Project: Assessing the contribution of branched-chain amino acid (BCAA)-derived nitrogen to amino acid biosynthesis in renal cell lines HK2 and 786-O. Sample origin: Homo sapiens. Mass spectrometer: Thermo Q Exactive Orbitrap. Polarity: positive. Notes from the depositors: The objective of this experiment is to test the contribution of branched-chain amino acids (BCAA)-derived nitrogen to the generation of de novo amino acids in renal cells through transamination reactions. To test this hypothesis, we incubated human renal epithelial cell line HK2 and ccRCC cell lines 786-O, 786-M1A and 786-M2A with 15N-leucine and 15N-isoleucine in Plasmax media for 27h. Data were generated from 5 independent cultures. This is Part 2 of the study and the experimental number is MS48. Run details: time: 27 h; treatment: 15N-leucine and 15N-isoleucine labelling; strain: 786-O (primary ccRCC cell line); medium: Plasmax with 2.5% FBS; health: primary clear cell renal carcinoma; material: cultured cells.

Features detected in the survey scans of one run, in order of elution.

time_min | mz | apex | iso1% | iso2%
17.79 | 430.821 | 1.4e5 | - | -
17.79 | 258.887 | 1.3e5 | - | -
17.79 | 202.885 | 1.1e5 | - | -
17.79 | 144.940 | 9.3e4 | - | -
17.79 | 390.800 | 8.1e4 | - | -
17.81 | 282.838 | 1.0e6 | - | -
17.81 | 228.006 | 4.9e5 | - | -
17.81 | 178.873 | 2.6e5 | - | -
17.81 | 284.836 | 2.5e5 | - | -
17.81 | 512.803 | 2.3e5 | - | -
17.81 | 428.821 | 2.1e5 | - | -
17.81 | 344.838 | 1.7e5 | - | -
17.81 | 534.784 | 1.6e5 | - | -
17.81 | 144.947 | 1.5e5 | - | -
17.81 | 306.883 | 9.5e4 | - | -
17.81 | 298.812 | 9.3e4 | - | -
17.81 | 246.881 | 7.6e4 | - | -
17.81 | 144.913 | 7.6e4 | - | -
17.83 | 216.867 | 3.3e5 | - | -
17.83 | 300.840 | 1.6e5 | - | -
17.83 | 330.863 | 1.3e5 | - | -
17.83 | 257.135 | 1.3e5 | - | -
17.83 | 260.857 | 1.2e5 | - | -
17.83 | 406.803 | 1.0e5 | - | -
17.83 | 144.937 | 9.8e4 | - | -
17.83 | 166.097 | 8.1e4 | - | -
17.85 | 218.895 | 7.4e5 | - | -
17.85 | 180.903 | 2.1e5 | - | -
17.85 | 234.868 | 1.7e5 | - | -
17.85 | 340.832 | 1.1e5 | - | -
17.85 | 201.109 | 9.0e4 | - | -
17.85 | 158.921 | 7.8e4 | - | -
17.87 | 364.962 | 5.1e5 | - | -
17.87 | 368.957 | 1.9e5 | - | -
17.87 | 219.929 | 1.6e5 | - | -
17.87 | 388.225 | 1.4e5 | - | -
17.87 | 120.972 | 9.6e4 | - | -
17.87 | 317.114 | 8.6e4 | - | -
17.89 | 366.959 | 4.6e5 | - | -
17.89 | 156.945 | 9.3e4 | - | -
17.89 | 194.876 | 8.4e4 | - | -
17.89 | 112.931 | 7.9e4 | - | -
17.91 | 243.980 | 7.7e5 | - | -
17.91 | 198.922 | 2.8e5 | - | -
17.91 | 178.902 | 2.7e5 | - | -
17.91 | 218.185 | 1.6e5 | - | -
17.91 | 245.978 | 1.5e5 | - | -
17.91 | 326.208 | 1.2e5 | - | -
17.91 | 139.049 | 8.7e4 | - | -
17.93 | 277.094 | 4.5e5 | - | -
17.93 | 96.957 | 3.7e5 | - | -
17.93 | 179.010 | 9.9e4 | - | -
17.96 | 232.039 | 6.0e5 | - | -
17.98 | 182.948 | 1.0e5 | - | -
18.00 | 112.112 | 3.0e5 | - | -
18.02 | 288.006 | 1.3e5 | - | -
18.02 | 421.172 | 7.5e4 | - | -
18.04 | 89.107 | 4.4e5 | - | -
18.04 | 122.006 | 1.2e5 | - | -
18.09 | 332.161 | 1.8e5 | - | -
18.15 | 150.127 | 7.7e4 | - | -
18.17 | 147.983 | 1.4e5 | - | -
18.19 | 272.032 | 1.6e5 | - | -
18.21 | 137.983 | 5.9e5 | - | -
18.23 | 98.984 | 8.4e5 | - | -
18.28 | 710.076 | 9.2e4 | - | -
18.34 | 160.180 | 2.4e5 | - | -
18.34 | 327.027 | 8.6e4 | - | -
18.36 | 101.107 | 7.8e4 | - | -
18.47 | 98.984 | 7.8e5 | - | -
18.47 | 710.786 | 8.6e4 | - | -
18.47 | 327.024 | 8.1e4 | - | -
18.51 | 710.073 | 7.6e4 | - | -
18.55 | 124.041 | 7.9e4 | - | -
18.64 | 709.931 | 1.3e5 | - | -
18.64 | 199.179 | 9.9e4 | - | -
18.66 | 98.984 | 8.8e5 | - | -
18.66 | 618.944 | 9.1e4 | - | -
18.66 | 327.026 | 8.9e4 | - | -
18.68 | 212.105 | 1.6e5 | - | -
18.72 | 173.116 | 7.7e4 | - | -
18.72 | 252.179 | 7.5e4 | - | -
18.77 | 710.787 | 1.1e5 | - | -
18.79 | 98.984 | 8.9e5 | - | -
18.79 | 329.024 | 8.0e4 | - | -
18.81 | 710.928 | 1.1e5 | - | -
18.83 | 546.791 | 8.6e4 | - | -
18.85 | 414.848 | 1.0e5 | - | -
18.85 | 167.012 | 8.5e4 | - | -
18.90 | 166.064 | 1.2e5 | - | -
18.92 | 711.071 | 7.9e4 | - | -
18.94 | 618.819 | 9.9e4 | - | -
18.98 | 158.165 | 2.9e5 | - | -
19.00 | 710.501 | 1.0e5 | - | -
19.05 | 156.076 | 8.3e4 | - | -
19.07 | 147.162 | 4.0e5 | - | -
19.07 | 261.241 | 1.0e5 | - | -
19.07 | 711.072 | 8.9e4 | - | -
19.15 | 129.065 | 7.6e4 | - | -
19.22 | 129.138 | 9.5e5 | 12 | -
19.22 | 136.021 | 7.2e5 | - | -
19.22 | 212.084 | 1.8e5 | - | -
19.22 | 181.028 | 1.3e5 | - | -
19.22 | 260.879 | 7.9e4 | - | -
19.22 | 181.047 | 7.6e4 | - | -
19.26 | 209.068 | 8.6e4 | - | -
19.28 | 104.107 | 8.9e4 | - | -
19.33 | 164.091 | 1.0e5 | - | -
19.39 | 212.065 | 8.9e4 | - | -
19.41 | 137.070 | 1.5e5 | - | -
19.41 | 184.072 | 1.4e5 | - | -
19.44 | 212.126 | 1.1e5 | - | -
19.46 | 177.112 | 1.1e5 | - | -
19.52 | 197.016 | 1.1e5 | - | -
19.52 | 304.936 | 9.0e4 | - | -
19.54 | 129.138 | 8.6e5 | - | -
19.54 | 165.067 | 8.5e4 | - | -
19.54 | 126.091 | 7.7e4 | - | -
19.56 | 98.984 | 9.4e5 | - | -
19.56 | 132.076 | 2.0e5 | - | -
19.56 | 710.929 | 9.7e4 | - | -
19.58 | 159.065 | 1.6e5 | - | -
19.58 | 327.026 | 8.7e4 | - | -
19.58 | 95.060 | 7.9e4 | - | -
19.61 | 212.128 | 9.7e4 | - | -
19.61 | 707.220 | 8.1e4 | - | -
19.61 | 212.108 | 7.8e4 | - | -
19.63 | 88.075 | 9.7e5 | - | -
19.63 | 136.075 | 8.7e5 | - | -
19.63 | 157.028 | 2.6e5 | - | -
19.65 | 223.168 | 7.8e4 | - | -
19.69 | 164.066 | 6.6e5 | 9 | -
19.69 | 206.102 | 7.8e4 | - | -
19.72 | 135.101 | 6.5e5 | - | -
19.74 | 173.116 | 7.9e4 | - | -
19.74 | 710.787 | 7.6e4 | - | -
19.76 | 169.085 | 8.1e4 | - | -
19.78 | 98.984 | 8.7e5 | - | -
19.80 | 342.860 | 8.0e4 | - | -
19.82 | 327.027 | 8.4e4 | - | -
19.87 | 157.122 | 7.5e4 | - | -
19.98 | 329.024 | 8.1e4 | - | -
20.00 | 212.062 | 9.9e4 | - | -
20.00 | 710.930 | 9.6e4 | - | -
20.00 | 252.158 | 8.6e4 | - | -
20.04 | 98.984 | 8.6e5 | - | -
20.04 | 212.107 | 1.5e5 | - | -
20.06 | 176.091 | 7.6e4 | - | -
20.13 | 143.010 | 8.9e4 | - | -
20.15 | 125.038 | 1.3e5 | - | -
20.15 | 134.081 | 1.2e5 | - | -
20.15 | 304.229 | 1.2e5 | - | -
20.17 | 102.127 | 4.4e5 | - | -
20.17 | 710.075 | 8.8e4 | - | -
20.19 | 202.068 | 1.3e5 | - | -
20.24 | 143.039 | 8.7e5 | - | -
20.24 | 139.075 | 8.8e4 | - | -
20.26 | 124.041 | 1.3e5 | - | -
20.30 | 146.081 | 1.1e5 | - | -
20.30 | 327.025 | 9.3e4 | - | -
20.30 | 618.818 | 9.2e4 | - | -
20.30 | 144.065 | 8.7e4 | - | -
20.32 | 199.179 | 1.2e5 | - | -
20.35 | 236.112 | 3.4e5 | - | -
20.37 | 212.081 | 9.4e4 | - | -
20.39 | 134.117 | 7.5e4 | - | -
20.41 | 136.021 | 6.8e5 | - | -
20.43 | 98.984 | 8.7e5 | - | -
20.43 | 212.063 | 1.1e5 | - | -
20.45 | 332.278 | 3.3e5 | - | -
20.45 | 432.278 | 7.8e4 | - | -
20.48 | 159.007 | 1.1e5 | - | -
20.48 | 162.075 | 9.0e4 | - | -
20.50 | 139.050 | 1.5e5 | - | -
20.50 | 223.049 | 1.5e5 | - | -
20.50 | 710.930 | 1.0e5 | - | -
20.52 | 116.001 | 1.9e5 | - | -
20.52 | 212.127 | 1.2e5 | - | -
20.54 | 140.997 | 2.8e5 | - | -
20.56 | 374.061 | 2.7e5 | - | -
20.56 | 212.086 | 2.1e5 | - | -
20.56 | 244.153 | 1.0e5 | - | -
20.56 | 304.232 | 9.8e4 | - | -
20.56 | 145.018 | 9.6e4 | - | -
20.56 | 158.173 | 9.4e4 | - | -
20.56 | 302.868 | 9.1e4 | - | -
20.58 | 306.253 | 3.0e5 | - | -
20.58 | 171.959 | 9.0e4 | - | -
20.60 | 171.137 | 1.2e5 | - | -
20.60 | 376.058 | 1.1e5 | - | -
20.60 | 217.068 | 9.6e4 | - | -
20.60 | 327.027 | 8.8e4 | - | -
20.62 | 119.039 | 3.4e5 | - | -
20.62 | 140.021 | 1.5e5 | - | -
20.65 | 88.075 | 8.5e5 | - | -
20.65 | 212.103 | 2.1e5 | - | -
20.65 | 166.046 | 1.7e5 | - | -
20.65 | 304.261 | 9.7e4 | - | -
20.67 | 143.039 | 9.5e5 | 6 | -
20.67 | 123.040 | 8.3e5 | - | -
